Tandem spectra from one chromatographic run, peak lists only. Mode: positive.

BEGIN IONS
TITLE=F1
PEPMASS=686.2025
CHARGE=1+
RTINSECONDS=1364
147.0658 21
149.0450 54
207.0317 16
221.0847 68
222.0861 20
223.0798 28
225.0437 42
227.0392 15
239.0951 20
267.0003 12
281.0515 24
283.0485 13
285.0107 20
287.0070 14
299.0613 12
341.0182 94
342.0190 54
343.0161 100
355.0705 64
356.0714 33
357.0686 63
359.0291 68
360.0291 43
361.0264 78
402.9830 22
429.0888 29
430.0897 13
431.0881 56
END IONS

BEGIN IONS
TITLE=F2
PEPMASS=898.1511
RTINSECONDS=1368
339.9543 20
496.2530 5
506.2983 4
524.1857 100
524.8795 2
542.1506 26
556.1802 3
592.4665 2
593.2179 3
613.4282 2
690.9026 2
712.8109 3
713.7853 6
731.6868 2
738.1923 2
753.6816 2
794.4539 5
797.5779 5
799.5982 2
800.9212 2
811.4910 3
812.4721 4
813.4403 5
838.5097 2
839.7371 6
877.4641 5
878.9142 2
881.0272 10
END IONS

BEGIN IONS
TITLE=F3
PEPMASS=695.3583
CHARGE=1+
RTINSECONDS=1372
383.3074 25
393.0345 26
401.3740 19
446.4766 34
505.7218 24
510.7002 28
546.4112 26
555.3477 19
581.6552 21
597.6338 24
606.3741 26
607.6288 18
610.4045 44
611.2524 39
613.3636 29
619.5475 29
632.4784 56
634.6888 31
637.3224 23
651.4645 17
652.2782 22
659.5522 23
660.5214 19
677.1956 100
677.8163 18
678.6579 74
687.0699 20
687.7668 33
END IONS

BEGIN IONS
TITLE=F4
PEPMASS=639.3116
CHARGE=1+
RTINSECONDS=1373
337.0240 3
338.0277 3
339.0287 2
393.0869 4
394.0903 8
395.0921 8
470.1199 1
471.1255 3
525.1772 2
526.1843 15
527.1865 32
582.2462 22
583.2490 100
639.3120 15
END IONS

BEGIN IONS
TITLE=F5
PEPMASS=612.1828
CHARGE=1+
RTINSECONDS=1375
147.0656 7
149.0449 21
221.0844 35
222.0845 9
223.0810 17
225.0432 4
239.0955 8
241.0908 5
266.9988 10
268.9958 10
281.0511 20
282.0519 9
283.0485 13
285.0097 19
286.0110 7
287.0071 15
299.0625 11
300.0614 5
301.0592 11
355.0702 60
356.0700 36
357.0679 100
400.9833 4
401.9854 5
402.9824 17
415.0323 4
417.0360 12
420.9938 7
END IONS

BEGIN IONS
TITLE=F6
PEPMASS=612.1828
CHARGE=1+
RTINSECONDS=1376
221.0147 4
222.1056 2
223.0885 2
266.9911 1
268.9558 1
281.1176 4
282.0733 2
283.1204 4
285.1075 1
355.0850 58
356.1084 39
357.1216 100
358.0571 1
371.2376 2
372.2826 2
373.1649 7
376.4090 1
386.9824 2
416.1734 1
417.2354 2
527.3871 2
579.2084 8
594.7401 4
595.4094 10
END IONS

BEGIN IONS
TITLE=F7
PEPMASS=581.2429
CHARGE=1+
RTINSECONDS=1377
147.1168 5
189.1636 1
239.0468 6
283.1092 1
295.1096 3
337.0238 28
393.0865 41
413.0557 1
469.1181 21
525.1804 100
581.2428 99
END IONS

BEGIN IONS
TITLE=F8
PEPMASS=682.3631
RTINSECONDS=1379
120.1262 2
140.9061 2
141.0463 2
168.0062 2
170.0220 2
190.7899 2
195.8801 2
267.2027 2
370.3232 2
379.2501 2
490.1644 2
525.1844 8
578.5637 2
581.2426 100
594.2472 2
637.3054 99
END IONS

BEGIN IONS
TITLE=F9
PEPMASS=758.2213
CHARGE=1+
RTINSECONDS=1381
124.9993 4
147.0657 19
149.0449 57
167.0556 11
184.0735 100
207.0320 8
221.0847 40
223.0641 3
225.0432 26
239.0952 14
255.2331 6
266.9991 8
281.0515 91
283.2633 53
285.0101 7
299.0620 70
326.9654 11
341.0181 69
344.9757 17
355.0705 40
359.0287 46
400.9832 5
415.0367 52
429.0894 13
432.3254 3
460.9563 3
475.0014 5
492.7708 3
END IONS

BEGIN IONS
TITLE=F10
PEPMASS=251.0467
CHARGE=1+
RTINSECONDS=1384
83.1042 3
94.9643 3
97.1125 3
111.0594 3
119.0340 2
120.9165 4
123.0619 12
128.9796 3
135.1014 11
137.0373 8
139.1267 4
148.9864 13
163.0895 12
167.1468 6
173.0448 8
175.0484 19
180.9688 2
187.1423 3
191.1444 10
193.2045 10
195.1178 3
205.2202 5
206.0974 5
209.1367 13
215.2094 18
232.0869 3
233.1584 100
234.0699 9
END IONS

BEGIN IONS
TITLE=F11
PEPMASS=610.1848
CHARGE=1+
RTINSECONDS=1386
147.0657 4
149.0449 14
167.0552 1
184.0734 1
221.0845 30
225.0436 2
239.0952 9
266.9991 12
281.0513 19
285.0098 21
299.0619 14
326.9664 3
339.0406 1
341.0156 1
344.9765 4
355.0703 100
400.9846 14
415.0372 10
418.9955 5
489.0565 2
END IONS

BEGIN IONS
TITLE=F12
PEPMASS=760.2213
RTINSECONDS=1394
183.9283 100
221.0175 2
222.0960 2
265.0723 6
266.8884 2
281.0020 33
282.0060 16
283.1306 19
299.0272 11
299.9768 2
300.9721 3
341.1487 5
343.0430 4
355.1607 5
356.1513 2
357.0771 7
417.1100 4
429.1075 16
430.1478 14
431.1645 19
503.1217 18
504.1043 21
505.0597 40
675.3950 5
701.4442 2
741.5645 5
742.5878 22
743.4403 16
END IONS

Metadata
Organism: Homo sapiens
Instrument: LTQ Orbitrap Velos
Run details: method: lipidomics, positive mode; time: 0 hours; material: Calu-3 2B4 cells; treatment: MERS-CoV delta16 mutant infection
Title: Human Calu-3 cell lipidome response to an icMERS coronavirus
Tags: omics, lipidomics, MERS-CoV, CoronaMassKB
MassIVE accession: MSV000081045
